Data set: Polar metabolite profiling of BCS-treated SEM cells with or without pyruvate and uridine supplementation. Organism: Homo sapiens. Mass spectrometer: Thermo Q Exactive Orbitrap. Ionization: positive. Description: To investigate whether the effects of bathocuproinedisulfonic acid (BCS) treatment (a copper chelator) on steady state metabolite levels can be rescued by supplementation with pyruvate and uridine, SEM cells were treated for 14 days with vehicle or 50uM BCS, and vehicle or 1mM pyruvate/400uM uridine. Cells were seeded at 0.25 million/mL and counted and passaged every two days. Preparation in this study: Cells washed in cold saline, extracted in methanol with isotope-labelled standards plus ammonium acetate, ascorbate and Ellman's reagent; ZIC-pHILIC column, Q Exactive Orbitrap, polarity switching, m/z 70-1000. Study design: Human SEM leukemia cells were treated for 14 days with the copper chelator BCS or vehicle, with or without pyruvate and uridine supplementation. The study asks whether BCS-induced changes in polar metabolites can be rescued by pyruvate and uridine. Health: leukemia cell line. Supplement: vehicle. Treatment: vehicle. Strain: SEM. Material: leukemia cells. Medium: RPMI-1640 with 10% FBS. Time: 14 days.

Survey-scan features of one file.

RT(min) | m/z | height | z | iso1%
1.88 | 275.112 | 7.1e5 | - | -
1.88 | 502.039 | 6.3e5 | - | -
1.88 | 352.319 | 6.2e5 | - | -
1.88 | 799.596 | 6.2e5 | - | -
1.90 | 332.147 | 7.4e7 | 1 | 20
1.90 | 77.038 | 2.3e6 | - | -
1.90 | 373.173 | 1.5e6 | - | -
1.90 | 453.366 | 9.6e5 | - | -
1.90 | 78.173 | 8.1e5 | - | -
1.90 | 421.315 | 7.8e5 | - | -
1.90 | 690.534 | 6.7e5 | 1 | 46
1.90 | 87.397 | 6.4e5 | - | -
1.90 | 388.210 | 6.2e5 | - | -
1.93 | 149.059 | 2.3e8 | 1 | 11
1.93 | 315.121 | 9.7e7 | 1 | 20
1.93 | 105.033 | 9.8e6 | 1 | 8
1.93 | 118.065 | 6.2e6 | 1 | 8
1.93 | 311.184 | 4.2e6 | 1 | 20
1.93 | 701.550 | 1.9e6 | 1 | 46
1.93 | 862.617 | 1.8e6 | 1 | 50
1.93 | 337.102 | 1.3e6 | 1 | 22
1.93 | 171.137 | 9.4e5 | - | -
1.95 | 703.567 | 2.2e7 | 1 | 43
1.95 | 218.138 | 1.5e6 | - | -
1.95 | 78.174 | 1.1e6 | - | -
1.95 | 689.550 | 5.9e5 | - | -
1.98 | 813.676 | 2.1e6 | 1 | 49
1.98 | 675.535 | 1.0e6 | 1 | 38
1.98 | 358.366 | 9.5e5 | 1 | 27
1.98 | 731.600 | 7.7e5 | - | -
1.98 | 205.158 | 6.1e5 | - | -
2.00 | 228.195 | 9.3e6 | 1 | 15
2.00 | 239.127 | 5.1e6 | 1 | 14
2.00 | 192.138 | 1.3e6 | - | -
2.00 | 193.158 | 6.8e5 | - | -
2.00 | 211.169 | 6.5e5 | - | -
2.03 | 264.078 | 4.9e6 | 1 | 14
2.03 | 309.226 | 1.9e6 | 1 | 21
2.03 | 214.180 | 1.2e6 | - | -
2.03 | 296.130 | 9.1e5 | - | -
2.03 | 378.985 | 6.6e5 | - | -
2.05 | 524.370 | 4.0e6 | 1 | 30
2.05 | 217.106 | 1.9e6 | 1 | 9
2.05 | 272.221 | 1.5e6 | - | -
2.05 | 254.211 | 1.4e6 | 1 | 13
2.05 | 242.174 | 1.2e6 | - | -
2.05 | 295.210 | 1.1e6 | - | -
2.05 | 299.231 | 8.1e5 | - | -
2.05 | 356.012 | 7.1e5 | - | -
2.08 | 335.104 | 2.0e7 | 1 | 19
2.08 | 160.042 | 1.6e7 | 1 | 7
2.08 | 176.070 | 6.9e6 | 1 | 12
2.08 | 251.184 | 3.8e6 | 1 | 13
2.08 | 211.096 | 2.6e6 | - | -
2.08 | 357.086 | 1.4e6 | - | -
2.08 | 178.122 | 1.4e6 | - | -
2.08 | 522.354 | 1.3e6 | 1 | 23
2.08 | 163.132 | 1.1e6 | - | -
2.08 | 380.161 | 1.1e6 | - | -
2.08 | 352.130 | 7.9e5 | - | -
2.08 | 114.037 | 6.0e5 | - | -
2.10 | 250.062 | 8.4e5 | - | -
2.10 | 473.081 | 5.9e5 | 1 | 30
2.13 | 496.338 | 2.2e6 | 1 | 24
2.15 | 216.195 | 2.4e6 | 1 | 12
2.15 | 237.169 | 1.3e6 | - | -
2.15 | 309.125 | 9.7e5 | 1 | 17
2.15 | 520.331 | 6.1e5 | - | -
2.18 | 198.185 | 3.5e6 | 1 | 11
2.18 | 208.169 | 1.8e6 | 1 | 14
2.18 | 287.232 | 1.2e6 | - | -
2.18 | 163.148 | 9.5e5 | - | -
2.18 | 181.158 | 9.3e5 | - | -
2.18 | 476.304 | 8.9e5 | 1 | 21
2.18 | 227.164 | 7.8e5 | - | -
2.18 | 180.101 | 7.2e5 | - | -
2.20 | 226.179 | 6.9e7 | 1 | 14
2.20 | 244.190 | 4.3e7 | 1 | 15
2.20 | 180.174 | 2.4e6 | 1 | 12
2.20 | 266.172 | 2.2e6 | - | -
2.20 | 302.242 | 1.5e6 | 1 | 18
2.20 | 289.247 | 1.0e6 | 1 | 14
2.20 | 432.278 | 9.1e5 | 1 | 18
2.20 | 243.206 | 6.4e5 | - | -
2.23 | 459.066 | 1.1e7 | 1 | 23
2.23 | 228.159 | 6.4e6 | 1 | 11
2.23 | 193.143 | 2.2e6 | - | -
2.23 | 388.252 | 1.3e6 | - | -
2.23 | 236.047 | 8.4e5 | - | -
2.23 | 343.293 | 6.2e5 | - | -
2.25 | 135.101 | 1.3e6 | - | -
2.28 | 344.226 | 1.7e6 | - | -
2.28 | 516.007 | 6.2e5 | - | -
2.30 | 212.164 | 1.2e7 | 1 | 13
2.30 | 230.174 | 5.4e6 | 1 | 13
2.30 | 300.200 | 4.1e6 | 1 | 12
2.30 | 222.031 | 3.6e6 | 1 | 13
2.30 | 283.174 | 2.5e6 | - | -
2.30 | 427.093 | 1.4e6 | 1 | 22
2.30 | 190.118 | 1.1e6 | - | -
2.30 | 184.169 | 7.5e5 | - | -
2.30 | 166.159 | 6.2e5 | - | -
2.33 | 239.148 | 2.2e7 | 1 | 10
2.33 | 192.159 | 1.6e7 | 1 | 9
2.33 | 256.175 | 5.6e6 | 1 | 11
2.33 | 198.148 | 4.9e6 | - | -
2.33 | 445.050 | 3.4e6 | 1 | 22
2.33 | 216.159 | 1.6e6 | - | -
2.33 | 400.241 | 9.8e5 | - | -
2.33 | 196.096 | 9.7e5 | - | -
2.33 | 240.159 | 9.5e5 | - | -
2.33 | 365.006 | 7.7e5 | - | -
2.33 | 174.148 | 6.4e5 | - | -
2.35 | 431.034 | 1.1e6 | 1 | 19
2.35 | 133.086 | 6.8e5 | - | -
2.38 | 195.122 | 1.2e7 | 1 | 9
2.40 | 212.149 | 6.5e5 | - | -
2.43 | 171.112 | 1.4e6 | - | -
2.50 | 114.091 | 4.0e6 | 1 | 7
2.53 | 167.081 | 8.4e5 | - | -
2.58 | 151.096 | 2.8e6 | - | -
2.63 | 172.133 | 8.7e5 | 1 | 11
2.68 | 151.096 | 6.4e6 | - | -
2.68 | 138.091 | 1.9e6 | 1 | 9
2.75 | 168.123 | 1.8e6 | 1 | 7
2.90 | 304.298 | 8.5e5 | 1 | 24
3.01 | 144.982 | 1.3e6 | 1 | 4
3.06 | 158.117 | 6.3e5 | 1 | 11
3.08 | 123.055 | 3.6e6 | 1 | 7
3.08 | 171.112 | 1.4e6 | - | -
3.13 | 417.019 | 1.7e6 | 1 | 21
3.23 | 171.112 | 1.6e6 | 1 | 10
3.23 | 170.117 | 1.0e6 | 1 | 11
3.26 | 498.878 | 6.5e5 | 1 | 20
3.31 | 482.903 | 1.5e6 | 1 | 17
3.36 | 910.842 | 8.2e5 | 1 | 37
3.43 | 311.072 | 1.3e6 | 1 | 14
3.46 | 466.905 | 3.5e6 | 1 | 16
3.46 | 878.868 | 2.7e6 | 1 | 40
3.50 | 289.091 | 1.5e7 | 1 | 13
3.50 | 252.108 | 6.6e5 | 1 | 18
3.53 | 127.039 | 1.0e7 | 1 | 6
3.53 | 185.092 | 2.8e6 | - | -
3.53 | 118.086 | 1.2e6 | - | -
3.55 | 450.931 | 1.1e7 | 1 | 17
3.55 | 873.913 | 1.8e6 | 1 | 35
3.60 | 170.081 | 4.0e6 | 1 | 8
3.63 | 114.091 | 7.2e5 | - | -
3.65 | 477.948 | 5.5e6 | - | -
3.65 | 846.894 | 5.9e5 | 1 | 32
3.72 | 479.943 | 8.9e5 | - | -
3.75 | 232.153 | 2.8e6 | 1 | 12
3.75 | 478.951 | 9.6e5 | - | -
3.77 | 114.091 | 7.1e5 | - | -
3.90 | 199.026 | 7.2e5 | 1 | 9
3.99 | 257.076 | 1.0e6 | - | -
4.02 | 118.086 | 8.3e5 | - | -
4.02 | 114.091 | 7.1e5 | - | -
4.04 | 180.086 | 1.6e6 | 1 | 6
4.09 | 445.975 | 9.6e7 | 1 | 18
4.09 | 410.938 | 1.3e6 | 1 | 22
4.43 | 136.061 | 2.7e7 | 1 | 5
4.51 | 117.085 | 1.1e6 | - | -
4.55 | 220.117 | 4.9e6 | - | -
4.60 | 289.054 | 1.1e6 | 1 | 16
4.63 | 114.066 | 3.0e6 | 1 | 5
4.63 | 117.085 | 1.8e6 | - | -
4.75 | 114.091 | 7.1e5 | - | -
4.77 | 117.085 | 6.6e5 | - | -
4.80 | 118.086 | 6.9e5 | - | -
4.97 | 88.075 | 1.4e6 | 1 | 5
5.04 | 128.101 | 7.4e5 | - | -
5.09 | 176.113 | 2.3e7 | - | -
5.09 | 129.104 | 1.2e7 | - | -
5.09 | 166.086 | 1.1e7 | 1 | 9
5.09 | 120.080 | 4.8e6 | 1 | 7
5.09 | 175.110 | 1.7e6 | - | -
5.14 | 130.159 | 1.6e6 | - | -
5.24 | 130.159 | 2.2e6 | 1 | 9
5.24 | 413.975 | 1.3e6 | 1 | 14
5.24 | 413.980 | 1.2e6 | - | -
5.24 | 812.970 | 7.0e5 | - | -
5.31 | 414.003 | 1.5e8 | - | -
5.31 | 809.971 | 8.8e6 | 1 | 37
5.33 | 158.117 | 3.8e6 | 1 | 9
5.36 | 140.107 | 6.3e5 | 1 | 13
5.43 | 378.966 | 1.6e6 | - | -
5.46 | 129.104 | 9.4e5 | - | -
5.51 | 414.026 | 5.9e5 | - | -
5.55 | 414.032 | 9.3e5 | 1 | 19
5.58 | 415.006 | 2.7e7 | - | -
5.58 | 415.998 | 1.2e7 | 1 | 16
5.63 | 353.114 | 7.3e6 | 1 | 17
5.63 | 528.073 | 6.5e5 | 1 | 25
5.63 | 138.115 | 6.1e5 | - | -
5.65 | 127.061 | 5.3e6 | - | -
5.65 | 364.987 | 1.7e6 | 1 | 15
5.68 | 367.003 | 7.3e5 | 1 | 15
5.70 | 139.119 | 2.0e7 | - | -
5.70 | 86.096 | 6.4e6 | - | -
5.70 | 351.008 | 1.5e6 | - | -
5.70 | 336.022 | 8.5e5 | - | -
5.72 | 168.011 | 2.6e6 | 1 | 7
5.72 | 319.018 | 2.0e6 | 1 | 14
5.72 | 301.047 | 6.8e5 | 1 | 10
5.75 | 337.029 | 6.7e6 | 1 | 15
5.75 | 212.095 | 5.3e6 | 1 | 7
5.75 | 418.959 | 4.5e6 | 1 | 16
5.75 | 814.927 | 2.0e6 | 1 | 36
5.75 | 335.014 | 7.7e5 | - | -
5.77 | 127.061 | 1.4e7 | 1 | 4
5.77 | 239.138 | 5.8e5 | - | -
5.80 | 434.933 | 1.1e6 | 1 | 15
5.82 | 114.091 | 7.8e5 | - | -
5.85 | 204.122 | 3.5e6 | 1 | 10
5.85 | 112.050 | 1.4e6 | 1 | 5
5.85 | 144.982 | 7.7e5 | - | -
5.92 | 136.061 | 1.1e6 | 1 | 5
6.00 | 133.105 | 2.8e6 | 1 | 2
6.00 | 176.139 | 6.2e5 | 1 | 9
6.02 | 118.086 | 5.1e7 | 1 | 6
6.02 | 132.102 | 3.7e7 | 1 | 7
6.02 | 139.119 | 2.7e7 | 1 | 0
6.02 | 92.110 | 6.5e6 | - | -
6.02 | 138.115 | 8.4e5 | - | -
6.02 | 100.112 | 6.9e5 | - | -
6.07 | 86.096 | 1.1e7 | 1 | 6
6.07 | 120.065 | 2.8e6 | - | -
6.12 | 133.072 | 6.8e5 | - | -
6.14 | 102.055 | 3.3e6 | - | -
6.14 | 156.072 | 2.1e6 | - | -
6.14 | 150.058 | 1.2e6 | - | -
6.19 | 130.159 | 1.4e6 | 1 | 8
6.22 | 120.065 | 3.4e6 | 1 | 5
6.22 | 109.063 | 6.0e5 | - | -
6.32 | 102.055 | 4.5e6 | 1 | 5
6.34 | 150.058 | 1.1e7 | 1 | 6
6.34 | 188.070 | 6.3e6 | 1 | 11
6.34 | 205.096 | 5.2e6 | 1 | 12
6.34 | 133.031 | 4.1e6 | 1 | 5
6.37 | 138.048 | 8.2e6 | - | -
6.39 | 156.072 | 2.4e7 | - | -
6.39 | 109.063 | 1.3e6 | - | -
6.42 | 155.068 | 1.1e6 | - | -
6.42 | 158.067 | 1.1e6 | - | -
6.52 | 414.003 | 4.2e6 | 1 | 16
6.52 | 418.959 | 2.9e6 | 1 | 16
6.52 | 814.927 | 1.3e6 | 1 | 31
6.52 | 148.060 | 7.2e5 | - | -
6.52 | 233.076 | 6.8e5 | - | -
6.52 | 367.003 | 6.4e5 | - | -
6.54 | 171.112 | 1.6e6 | - | -
6.74 | 152.056 | 2.9e6 | 1 | 5
6.77 | 113.107 | 9.9e5 | 1 | 7
6.77 | 102.127 | 6.1e5 | 1 | 7
6.79 | 161.164 | 5.8e5 | 1 | 9
6.90 | 104.070 | 6.7e5 | - | -
6.95 | 158.154 | 1.1e6 | 1 | 10
7.00 | 129.102 | 1.9e6 | 1 | 6
7.02 | 120.065 | 4.2e6 | 1 | 4
7.02 | 165.050 | 7.4e5 | 1 | 11
7.05 | 173.201 | 8.4e5 | 1 | 13
7.12 | 124.100 | 8.4e6 | - | -
7.12 | 388.985 | 3.0e6 | 1 | 15
7.12 | 139.050 | 2.3e6 | 1 | 7
7.12 | 404.959 | 8.1e5 | 1 | 15
7.15 | 282.082 | 7.5e6 | 1 | 10
7.15 | 122.084 | 3.0e6 | - | -
7.15 | 77.091 | 3.0e6 | - | -
7.15 | 88.112 | 1.3e6 | 1 | 4
7.15 | 337.030 | 1.2e6 | 1 | 14
7.15 | 367.003 | 1.1e6 | 1 | 18
7.15 | 182.048 | 1.0e6 | - | -
7.15 | 130.050 | 7.5e5 | - | -
7.15 | 261.144 | 6.5e5 | 1 | 12
7.17 | 118.086 | 9.8e6 | 1 | 6
7.17 | 170.092 | 3.9e6 | 1 | 7
7.17 | 72.081 | 1.5e6 | 1 | 5
7.17 | 171.112 | 1.4e6 | - | -
7.17 | 538.003 | 7.3e5 | 1 | 21
7.25 | 74.096 | 1.3e6 | - | -
7.27 | 116.067 | 8.5e5 | - | -
7.27 | 156.101 | 7.4e5 | 1 | 12
7.30 | 75.075 | 1.6e6 | - | -
7.32 | 116.070 | 1.5e8 | 1 | 6
7.32 | 88.075 | 1.1e6 | 1 | 4
7.35 | 122.084 | 3.0e7 | - | -
7.35 | 70.065 | 3.9e6 | 1 | 7
7.35 | 378.137 | 3.4e6 | 1 | 17
7.35 | 121.081 | 1.1e6 | - | -
7.35 | 230.185 | 7.9e5 | 1 | 9
7.35 | 384.151 | 7.2e5 | 1 | 11
7.35 | 117.067 | 6.5e5 | - | -
7.37 | 130.159 | 9.7e5 | - | -
7.40 | 263.075 | 4.6e6 | 1 | 11
7.40 | 245.065 | 1.3e6 | 1 | 12
7.42 | 136.075 | 6.8e5 | - | -
7.52 | 454.175 | 9.2e5 | 1 | 14
7.52 | 444.147 | 5.9e5 | 1 | 25
7.55 | 192.108 | 2.8e7 | - | -
7.55 | 182.081 | 1.6e7 | 1 | 10
7.55 | 174.084 | 6.4e6 | - | -
7.55 | 136.075 | 4.4e6 | 1 | 8
7.55 | 165.054 | 4.3e6 | 1 | 10
7.55 | 191.105 | 1.9e6 | - | -
7.55 | 123.044 | 1.2e6 | 1 | 9
7.55 | 127.076 | 1.2e6 | - | -
7.55 | 156.074 | 1.1e6 | - | -
7.55 | 119.049 | 6.0e5 | 1 | 8
7.57 | 145.099 | 5.6e6 | - | -
7.57 | 130.067 | 1.9e6 | - | -
7.60 | 170.092 | 2.5e6 | 1 | 8
7.62 | 128.070 | 6.3e5 | - | -
7.67 | 162.112 | 8.5e5 | - | -
7.70 | 206.102 | 1.1e6 | 1 | 7
7.78 | 116.070 | 5.7e6 | 1 | 5
7.78 | 122.084 | 1.1e6 | - | -
7.83 | 162.112 | 1.0e7 | 1 | 8
7.90 | 146.117 | 2.7e6 | 1 | 6
8.06 | 175.107 | 2.6e6 | 1 | 7
8.13 | 166.053 | 6.8e6 | 1 | 6
8.16 | 172.067 | 1.6e6 | - | -
8.16 | 198.089 | 1.1e6 | 1 | 7
8.16 | 203.066 | 9.6e5 | 1 | 8
8.18 | 247.128 | 6.2e5 | 1 | 11
8.18 | 385.127 | 5.7e5 | 1 | 15
8.26 | 269.039 | 3.6e6 | 1 | 8
8.26 | 74.096 | 3.2e6 | 1 | 4
8.26 | 171.112 | 1.7e6 | - | -
8.26 | 104.070 | 1.6e6 | - | -
8.26 | 205.068 | 1.5e6 | 1 | 7
8.26 | 204.086 | 1.2e6 | - | -
8.26 | 173.020 | 7.7e5 | - | -
8.26 | 88.075 | 7.3e5 | - | -
8.26 | 285.012 | 6.4e5 | - | -
8.26 | 106.086 | 6.1e5 | - | -
8.26 | 132.065 | 5.7e5 | - | -
8.28 | 247.057 | 1.1e7 | 1 | 6
8.28 | 323.010 | 9.1e6 | 1 | 7
8.28 | 319.003 | 3.7e6 | 1 | 10
8.28 | 338.340 | 1.2e6 | 1 | 24
8.28 | 239.138 | 7.4e5 | - | -
8.28 | 258.044 | 7.3e5 | - | -
8.31 | 344.992 | 1.6e6 | 1 | 9
8.31 | 183.086 | 7.2e5 | - | -
8.31 | 340.985 | 6.5e5 | - | -
8.33 | 711.063 | 3.2e6 | 1 | 8
8.33 | 285.046 | 8.7e5 | - | -
8.33 | 499.055 | 8.1e5 | - | -
8.36 | 192.050 | 2.5e7 | 1 | 7
8.36 | 174.039 | 2.0e7 | 1 | 7
8.36 | 210.060 | 6.9e6 | 1 | 7
8.36 | 713.060 | 4.1e6 | 1 | 8
8.36 | 337.029 | 3.7e6 | 1 | 16
8.36 | 338.048 | 2.9e6 | - | -
8.36 | 340.045 | 2.3e6 | - | -
8.36 | 146.044 | 1.8e6 | 1 | 6
8.36 | 717.054 | 1.7e6 | 1 | 7
8.36 | 156.029 | 1.7e6 | 1 | 8
8.36 | 709.065 | 1.7e6 | 1 | 7
8.36 | 336.051 | 1.4e6 | - | -
8.36 | 446.051 | 1.4e6 | - | -
8.36 | 444.054 | 1.1e6 | - | -
8.36 | 177.043 | 1.1e6 | - | -
8.36 | 147.028 | 1.1e6 | - | -
8.36 | 319.018 | 1.1e6 | 1 | 16
8.36 | 179.040 | 1.0e6 | - | -
8.36 | 342.042 | 9.5e5 | - | -
8.36 | 448.048 | 8.8e5 | - | -
8.36 | 111.007 | 6.8e5 | - | -
8.36 | 129.018 | 6.7e5 | - | -
8.36 | 501.052 | 6.5e5 | - | -
8.36 | 128.034 | 6.3e5 | - | -
8.36 | 497.058 | 6.0e5 | - | -
8.38 | 212.095 | 1.6e7 | 1 | 8
8.38 | 190.034 | 2.7e6 | 1 | 7
8.38 | 208.045 | 2.3e6 | 1 | 6
8.38 | 225.071 | 2.3e6 | 1 | 7
8.38 | 209.076 | 2.1e6 | 1 | 7
8.38 | 148.060 | 1.3e6 | 1 | 5
8.38 | 233.026 | 9.2e5 | - | -
8.38 | 191.066 | 9.1e5 | - | -
8.38 | 144.029 | 7.7e5 | - | -
8.38 | 242.086 | 6.1e5 | - | -
8.41 | 232.042 | 9.9e6 | 1 | 7
8.41 | 214.032 | 2.2e6 | 1 | 6
8.41 | 230.026 | 2.0e6 | 1 | 6
8.41 | 410.071 | 1.2e6 | 1 | 16
8.41 | 248.016 | 7.0e5 | - | -
8.41 | 237.107 | 6.2e5 | - | -
8.63 | 120.065 | 1.0e7 | 1 | 4
8.63 | 102.055 | 1.7e6 | 1 | 4
8.63 | 74.060 | 1.1e6 | 1 | 3
8.66 | 125.076 | 4.8e6 | - | -
8.66 | 107.065 | 6.4e5 | - | -
8.66 | 78.067 | 5.8e5 | - | -
8.73 | 156.076 | 1.6e7 | 1 | 6
8.73 | 110.071 | 8.5e5 | 1 | 8
8.76 | 165.087 | 2.5e7 | - | -
8.76 | 118.079 | 2.7e6 | - | -
